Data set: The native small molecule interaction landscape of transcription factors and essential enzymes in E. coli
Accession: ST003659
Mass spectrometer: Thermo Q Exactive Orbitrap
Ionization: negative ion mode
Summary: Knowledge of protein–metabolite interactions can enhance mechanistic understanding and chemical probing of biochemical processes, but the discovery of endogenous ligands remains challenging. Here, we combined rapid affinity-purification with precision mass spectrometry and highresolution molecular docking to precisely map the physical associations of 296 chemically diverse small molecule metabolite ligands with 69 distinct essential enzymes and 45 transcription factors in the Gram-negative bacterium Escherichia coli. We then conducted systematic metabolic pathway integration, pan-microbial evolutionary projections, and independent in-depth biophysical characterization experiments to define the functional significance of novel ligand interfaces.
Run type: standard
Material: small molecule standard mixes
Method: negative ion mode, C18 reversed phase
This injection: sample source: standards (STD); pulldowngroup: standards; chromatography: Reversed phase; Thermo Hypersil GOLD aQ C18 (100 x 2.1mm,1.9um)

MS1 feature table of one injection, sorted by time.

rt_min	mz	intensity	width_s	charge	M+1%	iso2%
4.08	270.926	2.7e4	36	-	-	-
4.08	360.913	2.6e4	11	-	-	-
4.08	521.260	2.6e4	55	-	-	-
4.08	519.281	2.0e4	37	-	-	-
4.08	217.126	1.8e4	13	-	-	-
4.08	439.233	1.5e4	10	-	-	-
4.08	387.238	1.5e4	8	-	-	-
4.08	213.076	1.4e4	10	-	-	-
4.10	367.213	6.3e4	11	-	-	-
4.10	235.076	5.3e4	6	-	-	-
4.10	353.233	5.0e4	18	-	-	-
4.10	183.010	4.8e4	53	-	-	-
4.10	277.087	3.2e4	5	-	-	-
4.10	373.223	3.0e4	53	-	-	-
4.10	401.254	2.6e4	43	-	-	-
4.10	517.301	2.3e4	21	-	-	-
4.10	531.317	2.2e4	32	-	-	-
4.12	383.143	5.9e4	12	-	-	-
4.12	256.191	4.8e4	5	-	-	-
4.12	197.060	4.6e4	9	-	-	-
4.12	471.010	4.2e4	8	-	-	-
4.12	339.217	3.9e4	15	-	-	-
4.12	216.853	3.2e4	51	-	-	-
4.12	491.286	2.5e4	37	-	-	-
4.12	507.281	2.1e4	48	-	-	-
4.12	501.270	1.9e4	42	-	-	-
4.12	381.191	1.6e4	13	-	-	-
4.14	277.058	6.1e4	7	-	-	-
4.14	262.007	5.9e4	6	-	-	-
4.14	323.048	4.6e4	7	-	-	-
4.14	331.024	4.6e4	7	-	-	-
4.14	429.135	4.2e4	5	-	-	-
4.14	453.005	4.0e4	8	-	-	-
4.14	267.160	3.9e4	31	-	-	-
4.14	313.058	3.8e4	8	-	-	-
4.14	337.063	3.7e4	7	-	-	-
4.14	375.166	3.5e4	15	-	-	-
4.14	455.265	3.4e4	36	-	-	-
4.14	209.154	3.4e4	13	-	-	-
4.14	249.057	3.3e4	6	-	-	-
